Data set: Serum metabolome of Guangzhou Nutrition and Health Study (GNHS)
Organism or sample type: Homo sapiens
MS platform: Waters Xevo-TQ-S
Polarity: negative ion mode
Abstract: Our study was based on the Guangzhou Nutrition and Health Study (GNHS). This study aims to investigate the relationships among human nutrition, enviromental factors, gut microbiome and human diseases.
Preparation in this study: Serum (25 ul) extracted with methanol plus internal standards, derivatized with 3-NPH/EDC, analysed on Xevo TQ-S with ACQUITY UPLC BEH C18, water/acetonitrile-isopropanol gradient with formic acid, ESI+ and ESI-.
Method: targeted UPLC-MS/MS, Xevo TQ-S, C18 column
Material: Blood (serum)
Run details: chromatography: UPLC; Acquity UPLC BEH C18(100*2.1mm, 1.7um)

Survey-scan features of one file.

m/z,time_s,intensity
250.000,487,1.0e4
250.000,495,5.6e3
304.000,497,4.5e3
